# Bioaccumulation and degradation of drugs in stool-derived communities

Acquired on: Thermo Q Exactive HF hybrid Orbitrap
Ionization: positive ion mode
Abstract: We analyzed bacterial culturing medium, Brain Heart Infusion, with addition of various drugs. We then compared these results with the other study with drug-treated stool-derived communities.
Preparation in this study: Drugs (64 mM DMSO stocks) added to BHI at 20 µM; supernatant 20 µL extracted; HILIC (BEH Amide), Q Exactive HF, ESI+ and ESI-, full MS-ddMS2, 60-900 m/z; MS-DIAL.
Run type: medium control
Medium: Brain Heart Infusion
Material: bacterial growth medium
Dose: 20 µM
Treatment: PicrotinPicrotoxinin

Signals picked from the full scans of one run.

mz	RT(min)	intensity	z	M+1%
145.0972	2.44	1.3e6	-	-
100.0760	2.44	1.3e6	-	-
450.2447	2.44	1.1e6	-	-
442.2662	2.44	7.3e5	-	-
736.4306	2.44	7.0e5	2	101
380.1928	2.44	6.9e5	-	-
353.0288	2.44	6.2e5	-	-
330.2134	2.44	5.3e5	-	-
238.1549	2.44	5.1e5	-	-
297.1555	2.44	5.1e5	-	-
751.3674	2.44	5.0e5	-	-
172.1080	2.44	5.0e5	-	-
235.1190	2.44	4.4e5	-	-
171.1128	2.44	3.9e5	-	-
90.0553	2.45	2.8e6	-	-
146.0812	2.45	2.1e6	-	-
417.2132	2.45	2.1e6	-	-
553.3345	2.45	2.0e6	-	-
242.1135	2.45	1.9e6	-	-
87.0267	2.45	1.6e6	-	-
141.0819	2.45	1.5e6	-	-
254.1611	2.45	1.4e6	-	-
554.3341	2.45	1.3e6	-	-
61.0113	2.45	1.3e6	-	-
401.2875	2.45	1.0e6	-	-
357.1769	2.45	9.8e5	-	-
157.1022	2.45	9.1e5	-	-
314.2076	2.45	8.2e5	-	-
134.0312	2.45	7.0e5	-	-
148.0427	2.45	7.0e5	-	-
112.1032	2.45	6.9e5	-	-
205.0972	2.45	5.9e5	-	-
166.0532	2.45	5.4e5	-	-
199.1078	2.45	5.4e5	-	-
407.2280	2.45	3.2e5	-	-
408.2243	2.45	3.2e5	-	-
195.1606	2.45	2.7e6	-	-
796.3646	2.45	1.9e6	1	45
221.0921	2.45	1.9e6	-	-
306.1470	2.45	1.5e6	-	-
126.1027	2.45	9.7e5	-	-
382.2450	2.45	6.7e5	-	-
444.2817	2.45	5.7e5	-	-
370.1740	2.45	5.6e5	-	-
391.2081	2.45	5.4e5	-	-
185.0922	2.45	4.9e5	-	-
368.2293	2.45	4.5e5	-	-
364.1884	2.45	4.3e5	-	-
300.2029	2.46	5.7e5	-	-
84.2664	2.46	4.9e5	-	-
375.2124	2.46	3.9e5	-	-
233.1128	2.46	3.7e5	-	-
72.4882	2.47	2.3e6	-	-
274.1761	2.47	1.8e6	-	-
652.9045	2.47	1.6e6	-	-
72.4895	2.47	1.3e6	-	-
357.2132	2.47	1.3e6	-	-
157.0973	2.47	1.3e6	-	-
155.0815	2.47	1.0e6	-	-
163.0979	2.47	9.9e5	-	-
88.1124	2.47	7.8e5	-	-
201.1234	2.47	6.9e5	-	-
72.5997	2.47	6.7e5	-	-
163.1023	2.47	6.4e5	-	-
217.1183	2.47	6.4e5	-	-
352.1868	2.47	6.2e5	-	-
182.9851	2.47	5.1e5	-	-
130.0500	2.47	4.8e5	-	-
350.1732	2.47	4.6e5	-	-
254.1137	2.47	4.4e5	-	-
72.6010	2.47	4.1e5	-	-
295.1767	2.47	3.5e5	-	-
272.1970	2.47	3.3e5	-	-
378.2024	2.47	3.7e6	1	23
330.2026	2.47	2.2e6	1	17
86.0605	2.47	1.8e6	-	-
472.2767	2.47	1.6e6	1	23
270.1561	2.47	1.6e6	1	11
449.2394	2.47	1.3e6	-	-
289.1393	2.47	1.2e6	-	-
84.0812	2.47	1.0e6	-	-
103.0869	2.47	1.0e6	-	-
429.2708	2.47	9.2e5	-	-
158.0812	2.47	9.1e5	-	-
415.2550	2.47	7.0e5	-	-
198.1237	2.47	5.2e5	-	-
525.3034	2.47	5.1e5	-	-
263.1715	2.47	4.5e5	-	-
121.0843	2.47	3.8e5	-	-
456.2820	2.47	3.5e5	-	-
659.3398	2.48	4.4e6	1	40
411.2602	2.48	4.3e6	1	19
286.1761	2.48	4.1e6	1	15
130.0864	2.48	3.7e6	-	-
181.0971	2.48	3.1e6	1	10
245.1244	2.48	1.9e6	-	-
187.1078	2.48	1.7e6	-	-
546.2925	2.48	1.6e6	1	41
780.3904	2.48	1.6e6	1	50
245.1497	2.48	1.5e6	-	-
373.2447	2.48	1.5e6	-	-
262.1186	2.48	1.4e6	-	-
470.2977	2.48	1.3e6	-	-
367.1500	2.48	1.2e6	-	-
141.0659	2.48	1.2e6	-	-
698.4086	2.48	1.0e6	1	39
365.1920	2.48	9.4e5	-	-
359.2290	2.48	7.8e5	-	-
218.1024	2.48	7.7e5	-	-
147.0895	2.48	5.9e5	-	-
446.2610	2.48	5.3e5	-	-
226.0822	2.48	5.3e5	-	-
176.0918	2.48	5.2e5	-	-
447.2272	2.48	5.1e5	-	-
229.1183	2.48	4.8e5	-	-
226.1187	2.48	4.7e5	-	-
164.1363	2.48	4.6e5	-	-
238.1073	2.48	4.6e5	-	-
136.0618	2.48	3.9e5	-	-
244.1294	2.48	3.6e5	-	-
385.2083	2.48	3.5e5	-	-
397.2447	2.48	3.4e5	-	-
686.3985	2.49	3.9e6	1	35
225.1211	2.49	3.5e6	1	12
696.3664	2.49	3.0e6	-	-
245.1608	2.49	2.3e6	-	-
681.3219	2.49	1.8e6	1	36
328.1391	2.49	1.4e6	-	-
183.1128	2.49	1.1e6	-	-
354.1999	2.49	1.1e6	-	-
122.0636	2.49	1.0e6	-	-
310.1742	2.49	9.8e5	-	-
224.1757	2.49	9.1e5	-	-
620.2725	2.49	9.0e5	-	-
156.0768	2.49	6.3e5	-	-
588.3032	2.49	6.0e5	1	42
105.0371	2.49	5.1e5	-	-
316.1504	2.49	4.3e5	-	-
720.3904	2.49	3.9e5	-	-
284.1004	2.49	3.3e5	-	-
551.2994	2.49	1.9e6	2	49
708.3805	2.49	1.6e6	-	-
573.2818	2.49	1.6e6	2	49
222.1213	2.49	1.0e6	-	-
89.0713	2.49	9.9e5	-	-
181.0583	2.49	9.8e5	-	-
194.0222	2.49	3.5e5	-	-
247.1030	2.50	1.5e6	-	-
243.1340	2.50	1.5e6	1	17
525.2669	2.50	1.3e6	1	27
124.0870	2.51	1.3e6	-	-
607.2752	2.51	1.3e6	2	65
730.3622	2.51	1.2e6	1	44
702.8637	2.51	1.1e6	-	-
315.0902	2.51	9.7e5	-	-
641.2690	2.51	8.3e5	2	62
259.1031	2.51	7.5e5	-	-
770.8506	2.51	7.4e5	-	-
267.0716	2.51	6.4e5	-	-
675.2625	2.51	6.4e5	2	61
383.0777	2.51	6.3e5	-	-
350.1210	2.51	6.3e5	-	-
245.0896	2.51	6.2e5	-	-
798.3486	2.51	5.0e5	-	-
703.3039	2.51	4.5e5	-	-
146.1652	2.51	4.4e5	-	-
327.0901	2.51	4.2e5	-	-
335.0588	2.51	3.9e5	-	-
709.2557	2.51	3.8e5	2	57
116.0708	2.51	3.4e6	-	-
245.0509	2.51	2.9e6	1	8
313.0382	2.51	1.8e6	-	-
634.8760	2.51	1.6e6	-	-
547.2487	2.51	1.4e6	1	24
381.0257	2.51	1.3e6	-	-
201.0869	2.51	6.2e5	-	-
218.1516	2.51	5.8e5	-	-
497.9951	2.51	5.4e5	-	-
569.2306	2.51	4.8e5	-	-
449.0128	2.51	4.6e5	-	-
517.0008	2.51	3.6e5	-	-
455.2248	2.51	3.4e5	-	-
362.0198	2.52	3.2e6	1	14
566.8887	2.52	2.3e6	1	17
294.0324	2.52	2.1e6	-	-
165.0547	2.52	1.0e6	-	-
136.0757	2.52	1.0e6	-	-
430.0073	2.52	7.4e5	-	-
838.8379	2.52	6.7e5	-	-
132.0033	2.52	6.6e5	-	-
215.1268	2.52	6.4e5	-	-
105.0426	2.52	6.1e5	-	-
236.1119	2.52	4.9e5	-	-
90.9815	2.52	4.0e5	-	-
203.0766	2.52	3.4e5	-	-
163.0472	2.52	3.2e5	-	-
498.9012	2.53	3.9e6	-	-
501.9873	2.53	3.1e6	1	8
185.1148	2.53	1.9e6	1	10
569.9747	2.53	1.6e6	-	-
